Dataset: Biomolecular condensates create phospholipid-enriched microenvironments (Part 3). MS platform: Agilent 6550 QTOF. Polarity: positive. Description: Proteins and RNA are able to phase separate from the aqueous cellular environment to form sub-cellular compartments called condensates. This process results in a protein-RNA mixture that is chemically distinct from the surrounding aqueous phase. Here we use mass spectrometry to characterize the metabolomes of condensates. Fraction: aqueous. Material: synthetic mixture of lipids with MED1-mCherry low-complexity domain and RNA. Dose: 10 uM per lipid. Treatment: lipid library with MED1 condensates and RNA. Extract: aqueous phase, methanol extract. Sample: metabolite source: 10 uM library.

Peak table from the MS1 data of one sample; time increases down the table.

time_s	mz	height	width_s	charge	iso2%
1089	783.026	7.2e3	84	1	-
1089	426.292	5.3e3	111	-	-
1089	382.169	4.6e3	79	-	-
1089	471.058	3.7e3	79	-	-
1089	712.411	2.1e3	6	-	-
1090	140.959	1.8e4	86	-	-
1090	232.952	8.4e3	88	-	-
1090	249.145	5.4e3	115	-	-
1090	349.271	4.1e3	110	-	-
1090	361.197	3.4e3	86	-	-
1090	385.133	2.9e3	25	-	-
1090	148.982	2.6e3	6	-	-
1090	478.047	2.3e3	6	-	-
1090	377.303	2.2e3	30	-	-
1091	345.168	1.1e4	131	-	-
1091	365.135	5.2e3	110	-	-
1091	319.225	3.6e3	105	-	-
1091	193.122	3.1e3	15	-	-
1091	285.131	2.5e3	25	-	-
1091	331.023	2.3e3	12	-	-
1091	308.301	1.8e3	6	-	-
1092	373.060	4.5e4	106	-	-
1092	352.081	1.1e4	136	-	-
1092	739.062	1.1e4	121	-	-
1092	245.079	2.9e3	40	-	-
1092	290.146	2.3e3	50	-	-
1092	199.134	2.2e3	17	-	-
1093	310.237	7.0e3	16	-	-
1093	309.239	4.2e3	19	-	-
1093	208.167	2.7e3	9	-	-
1093	232.064	2.2e3	23	-	-
1093	451.230	2.1e3	9	-	-
1093	421.328	2.0e3	9	-	-
1094	425.289	2.0e4	110	-	-
1094	291.230	7.1e3	126	-	-
1094	775.060	3.4e3	72	-	-
1094	298.243	3.3e3	79	-	-
1094	354.237	2.8e3	27	-	-
1094	294.952	2.4e3	8	-	-
1095	355.150	2.4e4	100	-	-
1095	244.934	1.2e4	106	-	-
1095	292.193	3.1e3	76	-	-
1095	328.255	2.9e3	63	-	-
1095	273.108	2.4e3	9	-	-
1095	462.361	2.4e3	6	-	-
1096	709.114	5.7e3	119	-	-
1096	396.045	3.5e3	62	-	-
1096	309.279	2.1e3	11	-	-
1097	285.206	1.3e4	142	-	-
1097	278.903	1.0e4	102	-	-
1097	299.224	8.6e3	51	-	-
1097	305.172	8.5e3	115	1	-
1097	374.063	6.7e3	97	-	-
1097	287.233	4.3e3	16	-	-
1097	285.241	4.2e3	12	-	-
1097	207.137	2.7e3	26	-	-
1097	243.195	2.6e3	15	-	-
1097	231.135	2.6e3	6	-	-
1097	287.126	2.5e3	16	-	-
1097	357.310	2.3e3	11	-	-
1098	296.210	4.2e3	21	-	-
1098	346.171	2.9e3	57	-	-
1098	762.046	2.4e3	15	-	-
1098	280.201	2.2e3	9	-	-
1098	341.304	2.1e3	6	-	-
1099	327.253	1.1e4	76	-	-
1099	321.204	3.5e3	50	-	-
1099	271.202	3.4e3	10	-	-
1099	401.215	2.2e3	10	-	-
1099	197.118	2.2e3	9	-	-
1099	175.112	2.0e3	5	-	-
1100	241.179	4.8e3	113	-	-
1100	711.408	4.3e3	109	-	-
1100	319.261	3.2e3	108	-	-
1100	275.169	3.0e3	8	-	-
1101	270.212	3.2e3	110	-	-
1101	286.239	2.7e3	10	-	-
1101	285.132	2.4e3	8	-	-
1101	308.992	2.3e3	9	-	-
1101	345.274	2.2e3	11	-	-
1101	301.249	2.0e3	10	-	-
1102	321.240	6.4e3	108	-	-
1102	65.018	3.8e3	82	-	-
1102	265.214	3.3e3	64	-	-
1102	289.214	2.6e3	30	-	-
1102	273.110	2.3e3	19	-	-
1102	387.284	2.0e3	17	-	-
1102	437.190	2.0e3	9	-	-
1103	302.147	8.3e3	120	-	-
1103	343.224	7.8e3	71	-	-
1103	335.128	7.2e3	96	-	-
1103	339.227	3.5e3	11	-	-
1103	148.982	2.4e3	9	-	-
1103	675.467	2.3e3	12	-	-
1103	361.021	2.1e3	9	-	-
1103	430.190	2.1e3	14	-	-
1104	281.173	8.7e3	137	-	-
1104	154.975	6.9e3	93	-	-
1104	185.156	4.5e3	97	-	-
1104	327.079	3.7e3	45	-	-
